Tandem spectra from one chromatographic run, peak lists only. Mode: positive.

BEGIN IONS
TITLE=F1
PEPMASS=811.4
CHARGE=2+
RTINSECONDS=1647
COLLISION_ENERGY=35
736.4 100
737.0 95
680.1 88
788.1 33
1164.5 23
666.1 23
722.6 19
1165.6 18
793.1 13
681.1 12
1221.5 12
1065.5 11
801.6 10
793.9 9
END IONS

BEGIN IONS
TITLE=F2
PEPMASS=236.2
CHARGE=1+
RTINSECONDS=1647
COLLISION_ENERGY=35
166.1 100
86.1 51
87.1 27
151.1 9
221.2 4
END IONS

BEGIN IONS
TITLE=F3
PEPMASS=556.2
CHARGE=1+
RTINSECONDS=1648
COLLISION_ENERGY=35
538.2 100
510.0 46
373.0 34
539.2 29
434.8 27
512.0 26
370.9 25
541.1 22
527.6 22
498.9 21
543.1 20
408.4 18
514.4 18
407.1 17
END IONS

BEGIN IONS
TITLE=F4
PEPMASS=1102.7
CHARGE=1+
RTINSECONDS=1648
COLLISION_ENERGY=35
666.4 100
665.3 80
1084.7 37
485.4 26
647.3 26
648.3 19
486.4 18
1044.6 15
1083.8 11
1043.9 9
892.4 9
607.3 8
608.3 8
893.3 8
END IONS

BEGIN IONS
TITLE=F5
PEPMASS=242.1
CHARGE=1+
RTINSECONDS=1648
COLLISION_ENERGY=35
201.0 100
224.2 62
212.2 26
204.0 23
221.7 17
135.0 16
230.0 16
219.0 15
229.0 14
186.2 13
97.2 13
233.3 11
210.3 10
196.2 9
END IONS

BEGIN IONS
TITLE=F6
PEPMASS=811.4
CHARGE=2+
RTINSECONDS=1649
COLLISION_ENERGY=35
736.6 100
680.6 32
679.8 31
737.5 21
1164.5 16
722.7 14
666.1 12
788.6 11
1165.6 10
793.2 8
787.9 8
1221.5 7
1065.5 7
801.8 6
END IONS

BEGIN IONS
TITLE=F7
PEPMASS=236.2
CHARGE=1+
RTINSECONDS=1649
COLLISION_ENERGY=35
166.1 100
86.1 57
87.1 33
151.1 8
221.2 3
END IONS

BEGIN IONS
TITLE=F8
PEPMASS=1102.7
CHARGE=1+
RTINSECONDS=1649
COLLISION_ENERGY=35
666.2 100
665.3 68
1084.6 42
648.4 26
1044.5 24
647.3 21
485.2 17
608.3 14
486.2 13
1083.7 10
607.2 10
892.5 10
1043.8 9
339.3 9
END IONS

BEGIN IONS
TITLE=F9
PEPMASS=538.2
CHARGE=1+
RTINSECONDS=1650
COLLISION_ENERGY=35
519.9 100
522.2 27
507.1 21
505.0 19
491.1 18
446.2 16
506.4 10
521.3 8
372.0 4
281.2 4
509.3 4
445.5 4
466.2 4
450.3 4
END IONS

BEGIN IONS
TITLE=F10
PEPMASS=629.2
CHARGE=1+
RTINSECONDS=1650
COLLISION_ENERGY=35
549.1 100
573.6 66
371.0 53
543.1 49
548.5 45
372.0 45
613.9 41
579.4 40
445.1 37
580.0 34
356.2 28
567.8 27
355.1 25
582.9 24
END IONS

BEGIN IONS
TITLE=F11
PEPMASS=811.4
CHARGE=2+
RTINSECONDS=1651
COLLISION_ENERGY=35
736.6 100
680.1 46
737.5 18
1164.5 14
722.7 11
1165.5 10
681.0 10
787.8 9
788.5 9
665.8 8
666.5 7
793.2 7
1065.5 7
1221.6 6
END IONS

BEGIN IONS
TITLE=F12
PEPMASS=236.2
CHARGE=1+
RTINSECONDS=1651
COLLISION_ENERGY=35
166.1 100
86.1 58
87.1 32
151.2 8
221.2 3
END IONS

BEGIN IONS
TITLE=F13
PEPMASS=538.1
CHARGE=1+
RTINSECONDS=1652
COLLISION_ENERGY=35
520.0 100
522.1 23
505.0 16
507.1 14
491.1 14
521.4 8
496.9 8
506.0 7
492.0 6
508.3 6
446.0 6
510.9 6
512.2 5
444.0 5
END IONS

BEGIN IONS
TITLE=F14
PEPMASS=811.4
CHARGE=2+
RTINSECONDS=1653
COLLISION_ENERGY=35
736.6 100
680.5 29
679.8 28
737.6 22
788.1 19
1164.6 17
666.0 11
723.1 10
1165.6 10
722.3 8
1221.6 8
1065.5 7
793.1 6
801.7 6
END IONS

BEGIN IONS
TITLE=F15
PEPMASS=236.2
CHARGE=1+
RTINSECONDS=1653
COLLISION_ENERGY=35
166.1 100
86.1 51
87.2 28
151.1 8
221.1 2
END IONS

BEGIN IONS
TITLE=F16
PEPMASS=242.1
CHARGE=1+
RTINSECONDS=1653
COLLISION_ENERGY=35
224.1 100
201.0 62
233.2 35
209.8 31
235.1 30
221.4 29
202.1 29
206.1 26
115.8 23
199.1 22
223.2 21
168.2 20
142.3 18
186.9 15
END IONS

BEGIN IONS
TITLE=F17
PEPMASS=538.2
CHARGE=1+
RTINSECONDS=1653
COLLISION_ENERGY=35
520.0 100
522.0 34
505.0 17
506.1 13
491.0 12
507.0 12
496.8 10
462.4 8
470.0 8
520.9 7
491.7 7
446.2 7
299.0 5
517.9 5
END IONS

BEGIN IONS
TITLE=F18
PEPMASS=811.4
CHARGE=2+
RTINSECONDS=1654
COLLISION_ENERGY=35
736.6 100
680.1 50
737.5 18
1164.5 17
788.6 12
787.9 12
1165.5 11
722.4 9
681.0 9
793.1 8
666.5 8
1065.4 7
723.1 7
1221.6 7
END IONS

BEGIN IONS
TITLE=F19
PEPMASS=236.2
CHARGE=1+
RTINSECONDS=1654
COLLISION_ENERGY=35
166.1 100
86.1 56
87.1 26
151.1 9
221.2 4
END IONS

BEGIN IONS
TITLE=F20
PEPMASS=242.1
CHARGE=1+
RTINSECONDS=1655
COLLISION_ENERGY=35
201.0 100
224.2 72
171.1 28
205.9 28
221.5 23
233.5 23
157.1 21
199.1 15
204.1 15
218.5 14
197.2 12
210.2 11
223.2 10
163.3 8
END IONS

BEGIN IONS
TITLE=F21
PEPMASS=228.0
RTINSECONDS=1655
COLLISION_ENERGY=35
187.0 100
211.1 48
212.0 33
209.2 24
210.2 21
207.3 10
165.2 9
213.1 9
200.3 8
195.3 6
181.6 5
182.2 5
130.3 5
218.7 4
END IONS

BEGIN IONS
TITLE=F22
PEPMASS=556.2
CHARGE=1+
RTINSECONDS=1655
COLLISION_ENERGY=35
540.9 100
537.8 85
372.9 60
538.6 42
494.8 34
520.3 32
541.8 30
509.4 28
547.4 27
372.0 27
435.1 26
371.0 26
512.1 25
539.2 23
END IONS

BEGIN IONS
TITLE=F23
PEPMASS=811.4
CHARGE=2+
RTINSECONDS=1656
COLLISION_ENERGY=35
736.6 100
680.5 32
679.8 27
788.2 21
1164.6 18
737.5 17
722.6 11
666.1 10
1165.6 9
1065.5 7
793.2 6
1221.5 6
801.6 6
1066.5 5
END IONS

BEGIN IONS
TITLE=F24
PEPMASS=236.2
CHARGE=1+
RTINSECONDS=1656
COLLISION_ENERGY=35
166.1 100
86.1 46
87.2 27
151.0 8
221.2 3
END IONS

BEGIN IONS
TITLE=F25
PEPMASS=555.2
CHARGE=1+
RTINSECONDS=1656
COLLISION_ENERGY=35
372.1 100
370.9 60
536.9 45
548.4 44
538.1 38
540.2 32
457.4 30
526.1 28
519.7 23
356.1 20
416.1 19
498.5 19
467.3 19
542.8 18
END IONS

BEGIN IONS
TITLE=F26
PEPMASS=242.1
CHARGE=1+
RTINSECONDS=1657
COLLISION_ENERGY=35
224.1 100
200.6 90
233.2 69
214.2 56
186.3 39
236.6 37
206.1 35
211.7 27
185.2 24
96.0 21
213.3 20
188.1 19
227.2 18
204.2 16
END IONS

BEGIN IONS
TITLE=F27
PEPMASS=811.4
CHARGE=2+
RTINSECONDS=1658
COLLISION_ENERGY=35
736.5 100
680.5 28
679.8 25
1164.6 17
737.4 15
788.5 12
722.6 12
787.9 11
1165.6 11
1065.5 8
666.7 8
665.9 7
793.2 6
1221.5 6
END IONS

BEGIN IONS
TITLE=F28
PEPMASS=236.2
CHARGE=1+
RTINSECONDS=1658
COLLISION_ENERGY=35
166.1 100
86.1 57
87.1 33
151.1 9
221.2 5
END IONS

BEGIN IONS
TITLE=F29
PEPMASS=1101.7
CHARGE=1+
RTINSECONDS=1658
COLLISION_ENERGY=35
666.3 100
665.3 93
1084.6 36
648.2 33
486.2 27
1044.3 27
485.3 20
647.3 19
892.2 12
1083.7 12
505.3 9
893.2 9
971.2 8
607.3 8
END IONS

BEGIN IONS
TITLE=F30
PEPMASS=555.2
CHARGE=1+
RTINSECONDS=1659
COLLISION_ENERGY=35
372.1 100
537.2 72
371.0 48
538.3 35
542.9 34
508.9 30
531.3 29
458.2 28
513.8 23
539.9 21
505.1 18
296.2 18
407.4 17
499.5 17
END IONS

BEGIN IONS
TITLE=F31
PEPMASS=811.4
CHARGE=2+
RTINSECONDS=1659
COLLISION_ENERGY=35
736.6 100
680.5 30
679.8 27
788.1 19
737.5 18
1164.5 17
722.7 15
666.0 14
1165.6 12
1065.5 7
794.0 7
793.2 7
789.1 6
1221.6 5
END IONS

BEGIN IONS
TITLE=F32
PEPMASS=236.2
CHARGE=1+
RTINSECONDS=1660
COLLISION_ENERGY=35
166.2 100
86.1 47
87.1 26
151.1 8
221.2 3
END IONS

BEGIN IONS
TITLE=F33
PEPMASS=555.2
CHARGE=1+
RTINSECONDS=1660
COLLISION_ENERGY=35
372.1 100
537.0 96
370.9 85
538.2 51
548.4 50
539.5 44
519.9 37
505.4 33
508.9 27
457.0 25
528.7 25
458.1 24
207.3 22
499.2 19
END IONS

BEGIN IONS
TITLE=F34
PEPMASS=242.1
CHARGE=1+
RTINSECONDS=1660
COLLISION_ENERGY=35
224.1 100
204.0 70
201.1 58
198.9 54
223.3 28
200.5 27
206.0 22
195.9 20
221.8 17
225.2 16
233.8 16
130.3 12
121.1 12
185.1 11
END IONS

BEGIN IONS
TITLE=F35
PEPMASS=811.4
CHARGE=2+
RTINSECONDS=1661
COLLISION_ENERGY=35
736.4 100
737.0 89
680.1 82
788.1 34
1164.5 30
722.7 20
681.0 20
1165.5 17
801.7 12
1221.6 12
793.2 11
666.7 11
1065.5 10
665.8 10
END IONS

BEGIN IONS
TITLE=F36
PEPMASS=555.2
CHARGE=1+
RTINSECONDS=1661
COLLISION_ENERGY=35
371.9 100
371.0 48
537.1 48
542.9 40
535.9 31
468.9 28
538.3 26
548.4 25
519.7 22
506.1 20
508.5 20
509.1 20
369.0 17
540.6 17
END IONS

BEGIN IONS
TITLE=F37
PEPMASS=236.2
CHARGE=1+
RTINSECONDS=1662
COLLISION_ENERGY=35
166.1 100
86.1 54
87.2 32
151.2 9
221.2 3
END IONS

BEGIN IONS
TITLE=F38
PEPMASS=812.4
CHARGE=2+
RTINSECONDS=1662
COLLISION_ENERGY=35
737.5 100
680.8 39
736.8 36
789.1 25
1166.6 14
666.7 12
723.6 12
681.4 11
1165.5 10
802.7 9
680.0 9
722.9 6
794.5 6
1223.5 6
END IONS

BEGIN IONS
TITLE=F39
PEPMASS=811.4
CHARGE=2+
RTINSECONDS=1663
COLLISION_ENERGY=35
737.0 100
736.3 83
680.1 83
788.1 24
1164.5 23
722.6 20
666.0 20
1165.6 15
681.0 14
793.2 13
789.1 10
801.7 9
1065.6 8
1222.6 8
END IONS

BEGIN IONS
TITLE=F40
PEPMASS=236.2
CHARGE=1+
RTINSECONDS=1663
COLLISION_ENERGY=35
166.1 100
86.1 54
87.2 31
151.1 10
221.1 3
END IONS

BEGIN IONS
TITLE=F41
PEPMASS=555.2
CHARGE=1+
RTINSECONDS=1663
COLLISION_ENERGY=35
372.1 100
370.9 78
538.4 64
537.3 62
548.5 61
355.9 48
540.5 43
509.5 33
536.0 33
536.7 31
490.5 28
519.5 25
407.0 24
467.5 22
END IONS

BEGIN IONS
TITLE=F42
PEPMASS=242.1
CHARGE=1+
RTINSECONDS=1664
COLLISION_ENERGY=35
201.0 100
224.0 94
205.8 37
232.6 32
127.3 31
199.3 25
225.2 23
152.0 21
227.4 21
204.0 20
221.3 17
206.8 17
219.0 16
205.0 15
END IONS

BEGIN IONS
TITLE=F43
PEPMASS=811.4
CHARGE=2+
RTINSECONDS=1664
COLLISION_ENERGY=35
736.6 100
680.1 57
737.5 21
1164.5 18
788.1 18
666.1 15
722.7 12
1165.5 11
801.8 8
793.2 8
1065.4 8
681.0 7
1221.5 7
1222.6 6
END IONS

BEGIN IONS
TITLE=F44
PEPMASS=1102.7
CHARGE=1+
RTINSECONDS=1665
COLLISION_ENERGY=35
666.3 100
665.2 67
1084.7 30
1044.3 30
648.4 22
647.3 22
486.3 15
607.4 12
892.5 12
608.4 9
485.4 8
339.1 6
971.5 5
1083.9 5
END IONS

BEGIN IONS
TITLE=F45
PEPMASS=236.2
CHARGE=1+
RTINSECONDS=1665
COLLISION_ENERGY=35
166.1 100
86.1 49
87.2 28
151.1 8
221.2 2
END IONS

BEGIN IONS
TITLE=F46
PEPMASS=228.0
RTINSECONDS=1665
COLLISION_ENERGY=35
211.1 100
212.0 50
186.9 40
209.2 34
210.1 26
207.2 13
88.1 12
195.2 10
186.2 10
102.1 8
171.2 7
199.0 7
213.1 7
200.3 7
END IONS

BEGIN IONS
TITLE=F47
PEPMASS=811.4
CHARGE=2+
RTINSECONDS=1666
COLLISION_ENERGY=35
736.6 100
680.1 50
737.5 18
1164.5 18
787.9 14
722.6 12
788.6 11
681.1 8
1165.5 8
1221.6 8
666.6 7
1065.5 7
665.8 6
801.9 6
END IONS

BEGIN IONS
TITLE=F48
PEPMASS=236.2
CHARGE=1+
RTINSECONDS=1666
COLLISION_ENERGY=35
166.1 100
86.1 43
87.2 28
151.2 8
221.1 4
END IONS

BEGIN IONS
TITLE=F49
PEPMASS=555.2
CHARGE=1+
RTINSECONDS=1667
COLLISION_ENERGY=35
371.9 100
543.1 54
370.9 54
537.5 52
467.3 48
548.4 45
538.4 44
509.7 43
519.3 41
536.6 39
540.2 31
508.8 31
531.7 28
482.7 25
END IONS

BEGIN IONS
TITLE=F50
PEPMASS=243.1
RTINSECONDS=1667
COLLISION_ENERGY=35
225.1 100
235.2 54
202.1 26
226.4 25
201.1 25
187.0 16
222.7 16
215.2 15
224.2 14
210.9 14
233.9 14
197.0 13
207.2 12
212.1 10
END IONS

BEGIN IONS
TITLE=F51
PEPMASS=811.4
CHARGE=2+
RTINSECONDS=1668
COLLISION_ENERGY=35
737.1 100
736.3 78
680.5 47
679.8 39
788.1 30
666.0 24
722.7 23
1164.6 22
1165.6 15
793.3 12
1065.5 11
1221.5 10
801.6 9
1066.6 8
END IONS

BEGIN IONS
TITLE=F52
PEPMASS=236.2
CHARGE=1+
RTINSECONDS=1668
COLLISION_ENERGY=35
166.1 100
86.1 48
87.2 30
151.1 9
221.1 3
END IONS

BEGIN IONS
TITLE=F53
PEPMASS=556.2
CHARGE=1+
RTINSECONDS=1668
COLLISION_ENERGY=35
538.2 100
373.1 62
537.1 62
510.0 58
539.2 43
540.8 43
520.4 41
442.2 35
372.2 32
371.2 30
357.0 29
435.0 24
530.0 23
495.1 22
END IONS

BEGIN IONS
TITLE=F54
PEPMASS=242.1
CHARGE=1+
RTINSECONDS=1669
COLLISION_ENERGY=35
224.2 100
200.7 75
211.9 56
204.2 30
171.1 24
234.1 23
234.8 23
214.0 22
157.1 20
221.2 19
171.9 19
223.1 18
226.1 17
188.7 17
END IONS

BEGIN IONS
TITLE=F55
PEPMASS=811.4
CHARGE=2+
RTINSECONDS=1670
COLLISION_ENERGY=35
736.6 100
680.6 27
679.9 26
788.1 18
737.6 16
1164.6 14
666.1 12
722.6 11
1165.5 10
793.1 7
1065.5 7
1221.6 7
789.1 6
801.7 6
END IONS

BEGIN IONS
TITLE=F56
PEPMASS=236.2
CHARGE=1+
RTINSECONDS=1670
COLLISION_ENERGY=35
166.1 100
86.1 48
87.1 30
151.1 8
221.1 4
END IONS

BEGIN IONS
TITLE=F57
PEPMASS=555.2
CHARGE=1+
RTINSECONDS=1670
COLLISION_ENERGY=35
548.4 100
371.9 90
537.2 73
536.6 56
370.8 54
509.0 48
538.4 44
542.7 39
491.1 34
467.3 32
482.5 28
427.2 27
528.7 27
534.6 25
END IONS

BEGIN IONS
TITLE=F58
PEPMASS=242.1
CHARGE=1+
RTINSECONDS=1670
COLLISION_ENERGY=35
201.1 100
204.0 74
224.1 56
197.6 46
213.5 35
232.7 29
149.2 26
227.3 24
234.0 24
206.2 21
211.3 20
157.2 20
168.1 19
196.1 17
END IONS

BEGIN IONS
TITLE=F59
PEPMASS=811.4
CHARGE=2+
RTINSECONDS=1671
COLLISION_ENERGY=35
737.0 100
736.3 91
680.5 48
679.8 41
1164.6 28
788.1 27
722.6 21
666.1 20
1165.5 17
1065.5 13
793.5 13
1221.6 11
801.7 9
1066.5 8
END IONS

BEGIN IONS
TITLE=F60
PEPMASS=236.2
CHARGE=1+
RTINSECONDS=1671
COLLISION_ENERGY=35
166.1 100
86.1 54
87.2 32
151.1 9
221.1 4
END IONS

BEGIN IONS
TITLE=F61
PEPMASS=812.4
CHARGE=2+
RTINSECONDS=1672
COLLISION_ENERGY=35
737.2 100
680.6 46
738.0 25
789.0 21
666.7 12
1166.5 12
681.5 11
723.4 9
794.6 8
1165.5 8
802.7 7
724.1 5
1167.6 5
1066.5 5
END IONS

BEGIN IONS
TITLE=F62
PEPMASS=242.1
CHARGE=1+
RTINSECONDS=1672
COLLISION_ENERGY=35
224.2 100
204.1 73
200.8 66
205.4 57
228.2 49
221.7 42
223.3 39
197.4 36
234.1 36
213.9 28
198.3 24
169.1 20
219.2 18
199.3 18
END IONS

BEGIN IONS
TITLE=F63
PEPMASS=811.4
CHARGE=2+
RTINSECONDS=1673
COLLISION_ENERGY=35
736.6 100
680.1 49
788.1 20
737.5 17
1164.5 16
666.1 13
722.6 13
1165.5 10
681.1 9
1065.6 8
801.7 6
793.2 6
1221.5 6
1222.6 5
END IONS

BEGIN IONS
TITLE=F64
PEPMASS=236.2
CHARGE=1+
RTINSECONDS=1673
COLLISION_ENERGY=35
166.1 100
86.1 55
87.1 33
151.0 9
221.2 4
END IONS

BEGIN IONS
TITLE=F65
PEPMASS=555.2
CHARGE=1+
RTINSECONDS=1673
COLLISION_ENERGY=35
372.0 100
371.0 66
537.2 53
508.8 36
542.5 35
468.3 34
356.2 33
538.3 30
548.6 29
540.0 25
520.2 22
536.3 22
485.8 21
355.2 20
END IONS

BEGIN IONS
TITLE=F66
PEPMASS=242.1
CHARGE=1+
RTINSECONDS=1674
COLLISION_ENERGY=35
223.9 100
200.9 86
204.2 39
234.3 38
224.5 31
213.7 30
185.2 27
169.0 26
226.7 25
221.7 24
219.1 22
200.0 20
206.2 17
135.0 17
END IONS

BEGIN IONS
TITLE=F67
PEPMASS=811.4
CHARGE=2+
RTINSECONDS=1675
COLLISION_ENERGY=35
737.0 100
736.3 98
680.1 80
788.1 37
1164.5 30
666.1 27
723.1 16
1165.6 16
680.9 14
793.5 13
1065.6 12
789.0 11
722.4 10
1066.5 10
END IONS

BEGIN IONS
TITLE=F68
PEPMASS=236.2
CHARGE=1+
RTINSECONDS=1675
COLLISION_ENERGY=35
166.1 100
86.1 54
87.2 31
151.1 8
221.1 3
END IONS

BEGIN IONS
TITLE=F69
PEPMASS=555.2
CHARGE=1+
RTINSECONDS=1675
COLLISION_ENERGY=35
372.1 100
371.0 70
537.2 57
548.6 50
509.0 43
542.9 41
531.5 40
427.2 34
539.6 33
536.0 30
482.1 25
538.3 25
510.8 21
534.6 21
END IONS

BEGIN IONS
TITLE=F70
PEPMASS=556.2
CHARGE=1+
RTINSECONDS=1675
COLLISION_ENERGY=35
372.9 100
538.4 88
509.8 84
540.9 72
371.0 72
537.8 65
496.0 58
541.8 53
539.3 43
494.9 40
549.5 37
540.1 36
533.7 35
544.4 35
END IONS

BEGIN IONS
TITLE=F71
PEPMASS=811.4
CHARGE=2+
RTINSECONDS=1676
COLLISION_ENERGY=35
736.6 100
679.9 32
680.6 26
788.1 16
1164.6 14
737.5 14
722.6 13
1165.5 12
666.1 9
793.7 9
1065.4 6
802.1 5
789.0 5
727.7 4
END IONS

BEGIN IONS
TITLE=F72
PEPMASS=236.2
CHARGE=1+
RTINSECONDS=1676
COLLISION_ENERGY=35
166.1 100
86.1 56
87.1 32
151.2 8
221.1 5
END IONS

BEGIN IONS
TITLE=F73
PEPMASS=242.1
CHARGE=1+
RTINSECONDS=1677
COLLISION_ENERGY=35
223.9 100
232.7 58
201.2 41
203.9 41
226.0 27
227.2 26
221.4 24
197.3 23
144.2 20
200.3 19
157.1 18
239.0 14
218.4 14
214.2 14
END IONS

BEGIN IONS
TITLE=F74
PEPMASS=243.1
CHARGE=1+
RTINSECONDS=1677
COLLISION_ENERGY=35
225.2 100
220.5 43
201.9 29
206.3 19
235.5 17
205.0 16
228.4 15
222.5 14
142.0 14
215.2 13
207.2 11
201.3 11
227.4 10
197.0 10
END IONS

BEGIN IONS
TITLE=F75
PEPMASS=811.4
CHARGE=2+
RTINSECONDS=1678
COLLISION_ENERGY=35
736.6 100
680.1 48
737.6 21
788.1 20
1164.6 16
680.9 14
1165.5 11
722.6 11
793.2 10
665.9 9
1065.5 8
666.6 6
1221.6 6
1222.6 5
END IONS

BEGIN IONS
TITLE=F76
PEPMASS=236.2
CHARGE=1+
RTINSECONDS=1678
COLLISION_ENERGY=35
166.1 100
86.1 52
87.2 30
151.1 7
221.2 4
END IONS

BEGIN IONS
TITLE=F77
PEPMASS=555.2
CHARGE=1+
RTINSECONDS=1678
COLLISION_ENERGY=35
372.0 100
371.0 83
537.1 58
543.0 54
539.9 41
508.7 35
536.1 31
356.1 25
512.5 25
520.0 25
467.1 23
538.2 23
463.0 22
547.6 18
END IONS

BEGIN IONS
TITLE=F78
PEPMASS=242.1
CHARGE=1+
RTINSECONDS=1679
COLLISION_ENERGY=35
224.2 100
200.1 83
201.1 67
206.2 54
214.1 39
221.6 37
223.3 33
220.5 33
157.2 31
185.3 26
230.0 21
233.2 20
225.1 19
195.4 19
END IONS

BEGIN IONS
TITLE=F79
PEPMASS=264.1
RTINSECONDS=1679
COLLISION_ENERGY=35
249.0 100
246.2 13
247.8 12
235.9 8
218.0 7
180.0 4
236.9 3
251.1 2
259.9 2
243.4 2
END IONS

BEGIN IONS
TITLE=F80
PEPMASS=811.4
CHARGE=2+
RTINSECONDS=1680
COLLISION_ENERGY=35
737.0 100
736.3 92
680.5 44
679.8 40
788.1 28
1164.5 26
666.1 20
722.6 18
1165.6 13
1065.5 12
793.2 9
1221.6 9
801.7 8
738.0 8
END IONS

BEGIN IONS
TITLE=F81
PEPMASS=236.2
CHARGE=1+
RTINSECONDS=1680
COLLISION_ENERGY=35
166.1 100
86.1 49
87.2 27
151.2 7
221.2 3
END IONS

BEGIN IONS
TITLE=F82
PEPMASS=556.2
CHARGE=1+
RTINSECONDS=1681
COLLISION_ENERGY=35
538.3 100
372.8 74
537.5 67
510.0 46
540.5 42
539.3 40
533.3 32
524.8 31
495.5 31
520.8 31
519.9 23
441.6 23
331.0 23
542.1 23
END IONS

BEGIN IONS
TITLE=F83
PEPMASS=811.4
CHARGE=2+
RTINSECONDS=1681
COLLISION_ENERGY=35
736.6 100
680.1 50
737.5 21
1164.5 17
666.2 15
788.1 15
722.7 13
681.0 11
1165.5 11
801.7 9
1065.5 8
793.6 7
1221.6 5
1222.6 5
END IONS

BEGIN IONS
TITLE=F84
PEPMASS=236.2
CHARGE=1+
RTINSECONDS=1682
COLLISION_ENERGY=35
166.1 100
86.1 57
87.2 32
151.1 8
221.2 3
END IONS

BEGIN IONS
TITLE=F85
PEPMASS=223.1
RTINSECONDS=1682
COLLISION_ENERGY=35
207.0 100
209.0 8
END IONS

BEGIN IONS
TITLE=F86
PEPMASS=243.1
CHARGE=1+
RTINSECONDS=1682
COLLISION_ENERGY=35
225.0 100
235.3 32
88.1 24
201.4 16
207.1 16
199.2 16
206.0 15
202.0 14
165.1 12
169.1 12
233.6 12
214.4 11
153.2 10
185.3 10
END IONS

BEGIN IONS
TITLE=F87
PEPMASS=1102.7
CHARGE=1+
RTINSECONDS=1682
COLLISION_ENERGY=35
666.3 100
665.3 80
1084.7 53
485.4 27
648.2 26
486.3 24
647.3 24
1044.6 22
893.4 16
1043.8 11
1083.9 11
608.4 11
971.4 9
876.2 8
END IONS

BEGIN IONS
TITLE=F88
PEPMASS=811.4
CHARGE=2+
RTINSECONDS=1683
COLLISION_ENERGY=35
736.6 100
680.1 50
737.5 20
788.1 18
1164.6 17
666.1 13
1165.6 10
681.0 9
722.4 8
723.2 8
793.1 7
1065.5 7
801.7 6
1221.5 6
END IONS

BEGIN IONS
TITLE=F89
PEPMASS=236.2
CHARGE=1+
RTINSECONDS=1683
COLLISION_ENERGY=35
166.1 100
86.1 57
87.1 31
151.0 9
221.1 4
END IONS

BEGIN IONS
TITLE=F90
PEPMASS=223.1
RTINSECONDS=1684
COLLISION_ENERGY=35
207.1 100
209.0 7
END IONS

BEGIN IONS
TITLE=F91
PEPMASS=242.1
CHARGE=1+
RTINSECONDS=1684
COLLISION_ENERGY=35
200.9 100
204.0 65
223.5 51
234.4 51
206.1 39
221.7 33
157.1 30
224.2 28
205.0 20
88.2 18
210.1 17
199.1 16
186.5 15
235.3 14
END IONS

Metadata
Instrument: LTQ-FT (Thermo Fisher Scientific)
Sample: blank injection
Data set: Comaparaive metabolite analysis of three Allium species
